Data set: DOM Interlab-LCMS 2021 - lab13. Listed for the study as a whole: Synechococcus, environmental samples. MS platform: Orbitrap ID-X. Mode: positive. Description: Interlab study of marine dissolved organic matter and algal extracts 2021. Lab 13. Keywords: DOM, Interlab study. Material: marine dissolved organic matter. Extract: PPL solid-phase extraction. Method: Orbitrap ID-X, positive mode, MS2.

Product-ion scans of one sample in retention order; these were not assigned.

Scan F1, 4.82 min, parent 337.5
(123.2 5),(173.5 6),(232.3 5),(255.3 5),(277.4 9),(287.4 20),(292.4 5),(305.4 26),(305.5 7),(319.4 14),(319.5 7),(320.4 10),(320.5 6),(337.5 100),(337.5 59),(337.6 18)

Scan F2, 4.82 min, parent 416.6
(89.1 29),(133.2 26),(239.4 86),(303.4 23),(317.4 23),(321.4 21),(335.4 49),(353.5 38),(363.5 57),(363.5 32),(381.5 15),(381.5 100),(381.5 37),(382.5 20),(399.5 50),(416.6 39),(416.6 88),(416.7 17)

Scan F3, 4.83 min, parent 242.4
(80.1 7),(88.1 9),(93.2 4),(95.2 17),(108.2 3),(122.2 100),(126.2 4),(150.2 12),(168.3 6),(182.3 81),(210.3 3),(242.4 50)

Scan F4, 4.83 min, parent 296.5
(84.2 2),(127.2 2),(162.3 16),(197.2 1),(218.3 3),(222.4 5),(228.3 2),(236.4 2),(246.4 3),(264.3 3),(264.4 4),(278.4 5),(278.5 6),(296.4 4),(296.5 54),(296.5 100),(296.5 18),(296.6 3)

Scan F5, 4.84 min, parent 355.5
(127.2 3),(131.2 3),(173.5 3),(278.4 3),(280.4 9),(281.4 7),(293.4 3),(309.4 3),(320.4 3),(321.4 3),(321.5 5),(338.5 8),(339.4 3),(339.5 4),(340.5 13),(355.5 5),(355.5 100),(355.6 3)

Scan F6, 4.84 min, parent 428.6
(173.5 30),(301.4 23),(329.4 28),(333.4 24),(347.5 44),(357.5 24),(365.5 46),(375.5 46),(375.5 32),(393.5 12),(393.5 100),(393.5 51),(410.6 24),(411.5 71),(411.6 23),(411.7 22),(428.6 42),(428.6 35)

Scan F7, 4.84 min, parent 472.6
(359.5 21),(373.5 31),(391.5 29),(391.5 52),(401.5 30),(405.5 29),(409.6 20),(419.5 21),(419.5 68),(419.6 31),(437.5 55),(437.6 100),(438.5 21),(438.6 29),(455.6 33),(455.6 56),(472.6 41),(472.7 54)

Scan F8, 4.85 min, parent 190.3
(67.1 2),(85.1 6),(95.1 3),(113.2 4),(121.2 10),(123.2 7),(127.2 8),(134.2 5),(149.2 12),(149.2 3),(155.2 3),(159.2 4),(172.3 8),(173.3 8),(190.3 4),(190.3 28),(190.3 12),(190.3 100)

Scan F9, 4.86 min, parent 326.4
(80.1 6),(85.1 5),(88.1 24),(99.1 3),(175.2 6),(175.3 6),(195.2 3),(203.3 8),(206.3 6),(220.4 5),(234.3 7),(266.4 26),(280.4 13),(308.5 12),(326.4 6),(326.5 100),(326.5 28),(326.6 8)

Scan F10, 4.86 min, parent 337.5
(173.5 7),(260.3 8),(263.4 8),(273.4 7),(277.4 9),(287.4 23),(292.4 9),(305.4 31),(305.5 7),(319.4 21),(319.5 7),(320.4 14),(320.5 11),(337.5 100),(337.5 78),(337.6 26)

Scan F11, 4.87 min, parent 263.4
(113.2 4),(116.2 5),(120.2 7),(157.2 6),(173.5 4),(175.3 4),(188.3 3),(189.3 4),(203.3 3),(203.3 15),(231.3 36),(245.4 9),(249.3 1),(263.3 1),(263.4 9),(263.4 100),(263.4 10),(263.4 6)

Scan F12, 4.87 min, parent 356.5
(127.2 10),(128.2 9),(173.5 14),(275.4 11),(275.4 12),(293.4 14),(303.4 12),(321.4 23),(321.5 17),(338.5 14),(339.4 18),(339.5 15),(341.5 11),(356.5 25),(356.5 14),(356.5 100),(356.6 40),(356.6 25)

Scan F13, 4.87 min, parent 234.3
(103.1 2),(108.1 2),(111.2 4),(111.2 3),(125.2 5),(129.2 4),(153.2 4),(171.3 4),(174.3 8),(199.3 6),(202.3 12),(206.3 4),(210.3 3),(216.3 3),(234.3 3),(234.3 100),(234.4 51),(234.4 34)

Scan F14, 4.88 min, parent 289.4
(214.3 4),(229.4 14),(242.3 5),(257.4 100),(258.4 4),(271.4 11),(289.4 9),(289.4 32)

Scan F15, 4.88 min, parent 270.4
(107.2 7),(173.5 11),(178.3 14),(193.3 8),(207.3 8),(210.4 20),(220.3 4),(252.4 11),(252.4 34),(252.4 11),(253.4 10),(270.4 17),(270.4 16),(270.4 30),(270.4 100),(270.5 13),(270.5 32)

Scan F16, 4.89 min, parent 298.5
(59.1 24),(103.1 19),(103.2 16),(117.2 100),(118.2 4),(161.2 4),(173.5 4),(223.3 9),(235.4 4),(280.4 4),(281.4 5),(298.4 3),(298.5 9),(298.5 5),(298.5 25),(298.5 3)

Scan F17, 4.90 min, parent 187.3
(67.1 17),(75.1 17),(81.2 26),(88.1 10),(95.1 65),(109.2 33),(112.2 24),(123.2 14),(123.2 8),(127.2 50),(137.2 35),(141.2 9),(155.2 100),(173.5 27),(187.3 14),(187.3 10),(187.3 26),(187.3 8)

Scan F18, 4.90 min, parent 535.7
(98.2 10),(116.2 26),(126.2 17),(138.2 49),(144.2 23),(168.2 22),(176.3 100),(186.3 16),(299.4 15),(301.4 37),(319.5 28),(329.5 35),(501.6 16),(518.6 13),(518.7 24),(518.7 11),(535.7 18),(535.8 18)

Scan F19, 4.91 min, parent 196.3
(73.0 18),(85.1 4),(91.0 13),(95.1 14),(114.1 47),(132.1 10),(136.2 10),(137.2 20),(148.2 22),(155.2 14),(164.2 8),(166.2 5),(173.5 4),(178.3 5),(196.3 71),(196.3 100),(196.3 9),(196.4 6)

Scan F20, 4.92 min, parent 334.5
(173.5 1),(176.3 6),(275.4 2),(275.4 2),(290.5 1),(293.4 1),(303.4 2),(303.4 3),(316.4 2),(316.5 2),(317.4 2),(317.5 2),(334.5 3),(334.5 12),(334.5 100),(334.6 4)

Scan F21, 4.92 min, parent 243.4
(69.1 3),(70.1 23),(86.2 34),(130.2 100),(243.4 10),(243.4 5),(243.4 8)

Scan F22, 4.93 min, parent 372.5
(70.1 5),(101.2 20),(103.1 19),(130.2 13),(147.2 5),(231.3 5),(273.4 5),(291.4 6),(319.4 3),(319.4 9),(337.4 8),(337.5 12),(355.5 5),(355.5 8),(372.5 8),(372.6 13),(372.6 28),(372.6 100)

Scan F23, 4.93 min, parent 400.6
(173.5 17),(231.3 12),(273.4 16),(287.4 14),(301.4 15),(305.4 11),(319.4 11),(319.4 30),(337.5 23),(347.5 27),(347.5 11),(365.4 14),(365.5 58),(369.5 17),(383.5 27),(384.5 11),(400.5 100),(400.6 21)

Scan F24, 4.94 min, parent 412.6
(103.1 26),(127.2 27),(197.2 29),(285.4 25),(313.4 25),(331.4 55),(349.5 40),(359.5 52),(359.5 25),(377.5 25),(377.5 100),(377.5 37),(394.5 30),(395.5 95),(396.5 26),(412.6 64),(412.6 82),(412.6 49)

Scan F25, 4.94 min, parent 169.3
(55.1 16),(57.1 10),(67.1 15),(69.1 39),(79.1 10),(81.2 45),(85.1 16),(95.1 13),(95.2 53),(99.2 21),(109.2 92),(111.2 99),(123.2 87),(127.2 59),(141.2 100),(151.2 24),(169.2 18),(169.3 95)

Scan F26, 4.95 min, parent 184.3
(79.1 4),(81.2 4),(82.1 14),(96.2 11),(97.2 5),(110.2 100),(124.2 74),(125.2 22),(134.2 4),(138.2 4),(142.2 25),(152.2 27),(156.3 4),(184.3 54),(184.3 19),(184.4 4)

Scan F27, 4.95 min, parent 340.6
(69.1 4),(96.2 18),(113.2 10),(114.2 24),(209.4 54),(210.4 5),(226.4 8),(227.4 25),(228.4 3),(322.6 90),(323.6 14),(340.6 100)

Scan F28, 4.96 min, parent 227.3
(55.1 7),(55.1 9),(69.1 6),(84.2 27),(85.2 15),(93.2 10),(95.1 10),(121.2 12),(123.2 9),(135.2 8),(149.2 14),(149.2 9),(167.2 20),(181.3 17),(209.3 9),(227.3 9),(227.3 12),(227.4 100)

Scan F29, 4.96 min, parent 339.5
(69.1 3),(96.2 14),(113.2 10),(114.2 20),(173.5 3),(173.5 4),(209.4 48),(226.4 6),(227.4 23),(322.4 3),(322.6 100),(339.5 10),(339.5 8),(339.6 8)

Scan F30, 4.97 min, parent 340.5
(69.1 3),(96.2 13),(113.2 8),(114.2 19),(209.4 46),(226.4 7),(227.4 23),(322.6 84),(340.6 100)

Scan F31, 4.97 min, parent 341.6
(96.2 13),(97.2 5),(113.2 6),(114.2 18),(115.2 8),(173.5 4),(209.4 18),(210.4 35),(227.4 9),(227.4 5),(228.4 17),(323.6 87),(324.6 7),(341.5 6),(341.5 3),(341.6 100)

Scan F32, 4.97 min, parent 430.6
(127.2 11),(289.4 23),(331.4 40),(335.4 25),(349.5 57),(359.5 21),(363.5 25),(367.5 30),(367.5 40),(377.5 18),(377.5 76),(395.5 40),(395.5 100),(413.5 32),(413.6 59),(430.6 30),(430.6 46),(430.6 35)

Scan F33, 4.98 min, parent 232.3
(55.1 10),(55.1 11),(83.1 11),(85.1 100),(99.1 56),(106.1 7),(109.2 8),(115.2 37),(127.2 8),(137.2 45),(155.2 52),(165.2 26),(183.2 72),(201.3 31),(215.3 22),(232.3 7),(232.4 22),(232.4 76)

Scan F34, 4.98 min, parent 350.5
(115.2 3),(126.2 5),(246.4 4),(274.4 4),(291.4 5),(301.4 4),(309.4 4),(319.4 14),(332.4 4),(332.5 4),(332.5 10),(333.5 12),(334.4 4),(350.5 7),(350.5 25),(350.5 100),(350.6 26)

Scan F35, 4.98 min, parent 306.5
(96.2 11),(184.2 1),(205.3 5),(214.3 3),(228.4 8),(247.4 3),(256.4 13),(260.4 6),(262.5 6),(274.3 1),(274.4 2),(274.4 20),(275.4 5),(288.4 15),(289.4 6),(306.4 7),(306.5 100),(306.5 37)

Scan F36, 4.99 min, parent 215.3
(55.1 24),(81.2 22),(85.1 82),(87.1 14),(91.1 16),(93.2 20),(95.1 23),(99.1 31),(109.2 32),(115.2 36),(119.2 14),(127.2 16),(137.2 100),(137.2 15),(155.2 41),(165.2 24),(183.2 15),(215.3 21)

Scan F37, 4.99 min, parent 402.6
(177.3 26),(227.2 20),(321.4 34),(321.5 42),(331.4 24),(335.4 23),(339.4 46),(349.4 43),(349.5 72),(367.5 84),(367.5 81),(385.5 39),(385.5 35),(402.5 29),(402.6 41),(402.6 80),(402.6 100),(402.7 18)

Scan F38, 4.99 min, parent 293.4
(127.2 2),(136.2 6),(173.5 6),(187.3 5),(216.3 10),(233.4 9),(234.3 7),(240.4 12),(248.4 11),(255.4 10),(261.4 33),(262.4 13),(275.4 18),(276.4 15),(293.4 10),(293.4 100),(293.5 18)

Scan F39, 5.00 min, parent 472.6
(359.5 36),(373.5 33),(377.5 33),(391.5 38),(391.5 74),(401.5 32),(409.5 31),(409.6 30),(419.5 30),(419.5 65),(419.6 33),(437.5 57),(437.6 100),(437.6 26),(438.6 39),(455.6 60),(472.7 50),(472.7 26)

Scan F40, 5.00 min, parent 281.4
(89.1 4),(96.2 10),(122.2 7),(124.2 14),(190.3 6),(208.3 14),(236.4 6),(249.3 6),(249.4 9),(250.4 7),(253.4 13),(263.4 9),(263.4 6),(264.4 10),(281.4 11),(281.4 100),(281.5 25)

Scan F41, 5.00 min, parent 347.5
(241.3 16),(242.3 8),(255.4 5),(283.4 5),(287.4 5),(315.4 100),(316.5 17),(347.5 40),(347.5 4)

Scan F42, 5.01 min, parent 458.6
(86.2 23),(173.5 39),(283.5 33),(319.4 22),(347.5 28),(361.5 31),(365.4 16),(365.5 26),(375.5 28),(379.5 27),(379.5 41),(389.5 35),(397.5 30),(407.5 30),(407.5 78),(425.5 49),(425.6 100),(443.6 35)

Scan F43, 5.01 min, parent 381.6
(95.2 5),(105.2 27),(109.2 7),(118.2 4),(119.2 15),(145.2 4),(164.2 3),(196.3 4),(201.4 5),(211.4 4),(229.4 14),(246.4 19),(247.4 3),(381.5 8),(381.6 7),(381.6 100)

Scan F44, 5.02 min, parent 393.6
(86.2 1),(150.2 1),(173.5 2),(316.4 1),(330.5 1),(361.5 3),(375.5 1),(375.5 3),(376.5 3),(376.5 1),(377.5 1),(393.5 3),(393.6 13),(393.6 100),(393.6 4)

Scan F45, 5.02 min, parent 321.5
(204.3 13),(232.3 15),(246.4 22),(247.4 11),(249.4 12),(259.4 16),(264.4 23),(273.4 33),(274.3 9),(274.4 15),(291.4 46),(292.4 12),(292.4 14),(305.4 12),(305.5 29),(306.4 20),(306.4 100)

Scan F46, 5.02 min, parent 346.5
(241.3 14),(242.3 5),(255.4 4),(283.4 4),(287.4 5),(315.4 100),(346.5 6),(346.5 18)

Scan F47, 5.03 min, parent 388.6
(87.1 4),(89.1 100),(90.2 4),(133.2 74),(134.2 4),(177.3 24),(221.4 3),(283.5 5),(327.5 4),(371.6 60),(372.6 12)

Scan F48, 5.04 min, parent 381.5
(95.2 4),(105.2 20),(109.2 6),(118.2 4),(119.2 12),(145.2 3),(173.5 2),(201.4 5),(211.4 5),(229.4 12),(246.4 17),(363.5 3),(364.5 3),(381.5 5),(381.6 6),(381.6 100)

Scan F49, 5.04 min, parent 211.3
(55.1 11),(79.1 16),(81.2 19),(95.2 9),(105.2 12),(109.2 88),(111.2 26),(123.2 29),(133.2 15),(147.2 11),(151.2 4),(151.2 100),(153.2 75),(165.3 35),(169.3 26),(193.3 21),(211.3 21),(211.4 10)

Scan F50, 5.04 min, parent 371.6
(89.1 100),(130.2 12),(133.2 64),(177.3 16),(291.4 9),(309.4 6),(319.4 9),(337.4 8),(337.5 15),(354.5 9),(354.5 6),(355.5 5),(355.5 12),(371.5 8),(371.6 8),(371.6 12)

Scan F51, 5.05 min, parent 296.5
(87.1 14),(89.1 18),(103.1 38),(131.2 9),(133.2 8),(159.2 9),(175.3 6),(204.3 10),(232.3 7),(236.4 8),(238.2 14),(251.4 8),(264.4 32),(278.5 11),(279.4 14),(296.4 37),(296.5 100),(296.5 43)

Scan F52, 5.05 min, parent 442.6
(201.3 21),(301.4 20),(315.4 17),(343.5 31),(347.5 18),(361.5 45),(371.5 20),(379.5 31),(389.5 49),(389.5 27),(393.5 17),(407.5 32),(407.5 100),(407.6 18),(408.5 22),(425.6 57),(442.6 47),(442.7 17)

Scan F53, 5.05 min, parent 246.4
(86.9 1),(151.2 2),(160.2 2),(165.3 2),(169.3 2),(173.5 2),(185.3 3),(186.3 3),(200.3 6),(211.3 4),(228.3 16),(228.4 2),(229.4 4),(246.4 12),(246.4 2),(246.4 40),(246.4 100)

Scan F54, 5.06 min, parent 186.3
(55.1 19),(67.1 13),(85.0 7),(91.1 14),(93.2 10),(95.2 40),(109.2 30),(112.2 9),(119.2 28),(126.2 12),(137.2 61),(154.2 13),(154.3 100),(169.3 31),(186.3 13),(186.3 10),(186.3 11),(186.3 97)

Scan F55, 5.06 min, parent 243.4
(70.1 56),(86.2 28),(130.2 100),(243.4 14)

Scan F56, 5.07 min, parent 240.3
(69.1 5),(136.2 15),(162.3 30),(173.5 12),(180.2 39),(180.3 18),(181.3 16),(194.3 12),(208.3 17),(208.3 14),(222.3 16),(222.3 27),(222.4 12),(240.3 100),(240.4 48),(240.4 14),(240.4 42),(240.4 62)

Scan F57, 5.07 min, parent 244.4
(70.1 64),(71.1 32),(86.2 28),(87.2 13),(115.2 4),(124.2 8),(130.2 64),(131.2 74),(146.8 4),(167.2 38),(181.3 36),(209.3 9),(227.3 36),(244.3 13),(244.4 9),(244.4 28),(244.4 100),(244.4 11)

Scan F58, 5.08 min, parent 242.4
(70.1 13),(88.1 10),(95.2 9),(122.2 100),(130.2 13),(150.2 8),(173.5 8),(182.3 20),(182.3 67),(196.4 23),(210.3 6),(242.3 7),(242.4 13),(242.4 62),(242.4 13),(242.4 40)

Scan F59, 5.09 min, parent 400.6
(173.5 29),(259.4 25),(273.4 31),(291.4 26),(301.4 36),(301.4 26),(319.4 13),(319.4 58),(337.5 45),(347.5 52),(347.5 34),(355.6 27),(365.4 38),(365.5 96),(365.5 100),(383.5 80),(400.6 36),(400.6 86)

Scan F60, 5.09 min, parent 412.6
(173.5 28),(313.4 21),(317.4 24),(331.4 40),(349.5 32),(359.5 46),(359.5 32),(377.5 25),(377.5 100),(377.5 34),(378.5 21),(394.5 22),(395.5 74),(396.5 32),(412.6 71),(412.6 74),(412.6 47)

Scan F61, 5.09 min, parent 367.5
(204.4 4),(221.3 3),(233.4 19),(260.5 3),(290.4 3),(322.4 3),(327.4 1),(333.5 3),(335.5 5),(336.4 3),(349.5 6),(350.5 5),(350.5 3),(350.6 18),(367.5 10),(367.6 100),(367.6 4)

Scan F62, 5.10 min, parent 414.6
(173.5 27),(239.4 36),(247.3 24),(275.4 25),(289.4 27),(317.5 24),(318.6 32),(321.4 28),(331.4 14),(335.4 63),(353.5 50),(363.5 53),(363.5 35),(381.5 12),(381.5 100),(381.5 44),(382.5 23),(399.5 59)

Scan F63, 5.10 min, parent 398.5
(155.2 41),(317.4 51),(317.5 39),(323.5 66),(331.4 20),(335.4 68),(345.4 40),(345.5 62),(363.5 78),(363.5 65),(380.5 53),(381.5 75),(381.5 57),(382.5 36),(398.5 72),(398.6 100),(398.6 77)

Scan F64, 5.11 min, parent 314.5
(59.1 82),(89.1 62),(103.2 100),(133.2 42),(147.2 26),(149.2 38),(173.5 15),(177.2 7),(279.4 22),(296.4 14),(297.4 16),(297.5 63),(314.5 15),(314.5 19),(314.5 53),(314.5 29),(314.5 18)

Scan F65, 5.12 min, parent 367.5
(233.4 16),(290.4 4),(307.4 4),(318.4 3),(322.4 3),(327.4 2),(335.5 7),(336.4 3),(349.5 6),(349.5 4),(350.5 8),(350.5 4),(350.6 10),(351.5 4),(367.5 17),(367.6 100),(367.6 7)

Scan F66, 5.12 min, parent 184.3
(81.2 9),(96.2 8),(110.2 6),(124.2 84),(152.2 100),(166.3 3),(173.5 4),(184.3 15),(184.3 6),(184.3 9),(184.4 3)

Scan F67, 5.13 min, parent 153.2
(55.1 15),(55.1 10),(67.1 25),(71.1 10),(79.1 33),(83.1 8),(83.2 15),(91.1 15),(93.2 100),(95.1 55),(105.2 5),(107.2 68),(109.2 7),(111.2 21),(117.2 9),(135.2 95),(153.2 65)

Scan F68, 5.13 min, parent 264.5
(109.2 8),(122.2 9),(127.2 5),(169.3 6),(182.3 5),(204.3 7),(218.3 6),(246.4 6),(246.4 5),(264.3 5),(264.4 8),(264.4 27),(264.4 7),(264.4 38),(264.5 100),(264.5 5)

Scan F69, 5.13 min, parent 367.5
(233.4 12),(290.4 7),(307.4 5),(318.4 7),(327.4 3),(332.4 6),(333.5 6),(335.5 13),(336.4 7),(349.5 12),(349.5 9),(350.5 14),(350.6 7),(351.5 5),(367.5 23),(367.6 100),(367.6 18)

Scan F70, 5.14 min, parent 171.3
(55.1 13),(55.1 14),(67.1 14),(71.1 6),(79.1 28),(83.1 8),(83.2 28),(91.1 11),(93.2 81),(95.1 40),(107.2 60),(109.2 5),(111.2 33),(117.2 8),(125.2 8),(135.2 100),(153.2 86)

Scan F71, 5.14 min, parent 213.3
(71.1 24),(91.1 59),(93.2 11),(95.1 37),(97.2 6),(99.1 100),(105.2 4),(107.2 7),(117.2 5),(131.2 20),(135.2 24),(149.2 28),(159.2 6),(177.3 55),(195.3 27),(213.3 8)

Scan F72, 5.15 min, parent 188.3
(79.1 6),(83.2 8),(93.2 33),(95.1 12),(107.2 23),(111.2 11),(117.2 3),(125.2 3),(135.2 56),(153.2 100),(171.3 39)

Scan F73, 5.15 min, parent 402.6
(87.1 26),(89.1 67),(103.1 100),(133.2 47),(177.3 19),(289.4 8),(303.4 22),(321.4 22),(321.5 23),(339.4 20),(349.5 39),(367.5 28),(367.5 41),(385.5 21),(385.6 52),(402.6 21),(402.6 51),(402.6 52)

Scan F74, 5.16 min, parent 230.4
(81.1 6),(91.1 59),(93.2 16),(95.1 48),(97.2 17),(99.1 100),(107.2 16),(131.2 21),(135.2 21),(149.2 38),(177.3 73),(195.3 88),(198.3 55),(213.3 86),(230.3 6),(230.3 76),(230.4 59),(230.4 26)
